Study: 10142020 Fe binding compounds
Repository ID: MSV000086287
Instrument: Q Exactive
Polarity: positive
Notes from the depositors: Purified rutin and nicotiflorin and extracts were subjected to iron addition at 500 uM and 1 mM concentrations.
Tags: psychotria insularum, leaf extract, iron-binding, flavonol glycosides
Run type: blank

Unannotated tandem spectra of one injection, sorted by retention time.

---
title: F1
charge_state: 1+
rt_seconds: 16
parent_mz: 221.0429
mass: [203.059, 203.023, 193.076, 192.912, 185.048, 181.082, 178.977, 175.064, 175.027, 163.027, 161.083, 150.982, 149.012, 148.977, 146.996, 137.082, 134.045, 131.002, 128.986, 116.986, 114.980, 111.044, 102.971, 98.976, 97.007, 90.977, 88.953, 84.960]
h: [1000, 49, 42, 35, 34, 43, 40, 96, 60, 35, 39, 59, 51, 144, 61, 112, 60, 95, 39, 50, 101, 69, 161, 89, 83, 300, 54, 715]

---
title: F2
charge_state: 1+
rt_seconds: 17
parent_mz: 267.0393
mass: [244.087, 195.018, 193.002, 191.023, 178.987, 177.007, 175.028, 162.991, 161.012, 160.976, 160.005, 158.997, 150.992, 149.012, 146.997, 143.002, 141.994, 134.997, 132.981, 131.002, 120.981, 116.986, 114.971, 112.991, 102.971, 98.976, 84.960]
h: [48, 123, 38, 57, 114, 706, 52, 105, 239, 63, 113, 319, 107, 173, 32, 146, 117, 375, 142, 293, 49, 527, 89, 158, 137, 591, 1000]

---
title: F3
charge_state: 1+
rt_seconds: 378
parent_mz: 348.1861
mass: [142.956, 91.040, 75.927, 75.045]
h: [47, 1000, 41, 259]

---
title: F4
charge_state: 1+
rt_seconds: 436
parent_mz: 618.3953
mass: [618.399, 316.954, 303.981, 277.180, 277.148, 263.165, 233.154, 233.118, 221.117, 219.139, 207.102, 191.143, 191.107, 177.128, 167.005, 163.076, 135.081, 121.065, 87.045]
h: [276, 31, 31, 473, 43, 828, 50, 182, 116, 167, 788, 588, 110, 1000, 35, 116, 202, 168, 441]

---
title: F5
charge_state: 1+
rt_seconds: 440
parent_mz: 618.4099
mass: [618.401, 475.236, 277.180, 277.144, 263.164, 233.153, 233.118, 221.117, 219.138, 217.123, 207.102, 191.143, 191.107, 177.128, 163.075, 135.081, 121.065, 87.045]
h: [184, 35, 412, 94, 781, 49, 144, 105, 103, 39, 758, 478, 115, 1000, 111, 158, 189, 380]

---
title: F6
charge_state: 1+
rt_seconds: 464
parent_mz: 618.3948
mass: [618.401, 277.180, 277.144, 265.108, 263.165, 233.154, 221.118, 219.139, 207.102, 191.143, 191.107, 177.128, 177.094, 163.076, 135.081, 121.065, 87.045]
h: [165, 418, 114, 52, 745, 52, 152, 182, 919, 518, 81, 1000, 61, 199, 129, 230, 459]

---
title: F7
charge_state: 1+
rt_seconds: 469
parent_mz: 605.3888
mass: [476.238, 264.168, 263.165, 220.142, 219.138, 208.105, 207.102, 178.131, 177.128, 164.079, 163.076, 122.069, 121.065, 88.048, 87.045]
h: [38, 521, 609, 44, 63, 343, 655, 514, 1000, 54, 123, 49, 173, 59, 461]

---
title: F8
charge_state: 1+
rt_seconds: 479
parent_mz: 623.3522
mass: [623.352, 326.342, 310.016, 298.345, 298.312, 85.042]
h: [1000, 125, 7, 16, 125, 7]

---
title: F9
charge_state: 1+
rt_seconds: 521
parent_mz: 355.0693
mass: [355.070, 314.333, 310.312, 303.021, 285.010, 268.978, 114.074, 93.988, 93.037, 91.058]
h: [946, 100, 99, 156, 922, 298, 60, 40, 51, 1000]

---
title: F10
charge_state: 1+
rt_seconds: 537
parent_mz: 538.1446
mass: [299.062, 297.083, 283.031, 281.051, 227.022, 225.043, 223.064, 167.056, 149.045, 91.058]
h: [1000, 54, 54, 176, 129, 482, 871, 62, 54, 44]

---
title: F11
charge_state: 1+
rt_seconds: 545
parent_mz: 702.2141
mass: [445.120, 429.089, 373.081, 371.102, 359.029, 355.070, 342.998, 341.018, 324.987, 303.020, 299.062, 297.083, 285.010, 283.030, 281.051, 268.979, 239.095, 227.023, 225.043, 223.064, 167.056, 149.045, 114.074, 91.058]
h: [67, 337, 85, 298, 647, 1000, 54, 83, 37, 65, 675, 89, 615, 41, 117, 158, 33, 84, 293, 447, 206, 156, 42, 619]

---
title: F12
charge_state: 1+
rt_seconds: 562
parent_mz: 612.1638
mass: [355.070, 299.062, 297.082, 285.010, 283.031, 281.051, 227.022, 225.043, 223.064, 91.058]
h: [298, 1000, 127, 85, 58, 169, 49, 206, 244, 48]

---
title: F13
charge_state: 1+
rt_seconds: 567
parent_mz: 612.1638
mass: [373.080, 355.070, 299.062, 297.082, 285.010, 283.031, 281.051, 268.979, 227.023, 225.043, 223.064, 91.058]
h: [39, 481, 1000, 157, 129, 47, 169, 34, 77, 275, 311, 74]

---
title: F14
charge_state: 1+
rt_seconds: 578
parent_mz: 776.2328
mass: [503.106, 445.120, 429.090, 373.082, 371.101, 359.029, 355.070, 344.979, 342.998, 341.019, 313.667, 303.020, 299.062, 297.083, 285.010, 284.980, 283.031, 281.051, 268.979, 239.095, 227.022, 225.043, 223.064, 167.056, 149.045, 114.074, 91.058, 75.027]
h: [39, 51, 240, 97, 297, 625, 1000, 50, 43, 98, 72, 46, 913, 78, 658, 48, 78, 117, 124, 67, 67, 230, 319, 244, 187, 55, 539, 55]

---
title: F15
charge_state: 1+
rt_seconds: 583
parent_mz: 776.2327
mass: [445.119, 429.089, 415.037, 373.081, 371.101, 359.029, 355.070, 344.977, 342.997, 341.019, 324.986, 303.021, 299.062, 297.083, 285.010, 283.031, 281.051, 268.979, 239.095, 227.022, 225.043, 223.064, 221.085, 167.056, 149.045, 114.074, 91.058, 75.027]
h: [67, 257, 41, 76, 296, 544, 1000, 52, 55, 51, 37, 57, 881, 74, 582, 49, 155, 144, 66, 65, 253, 325, 35, 219, 164, 33, 559, 33]
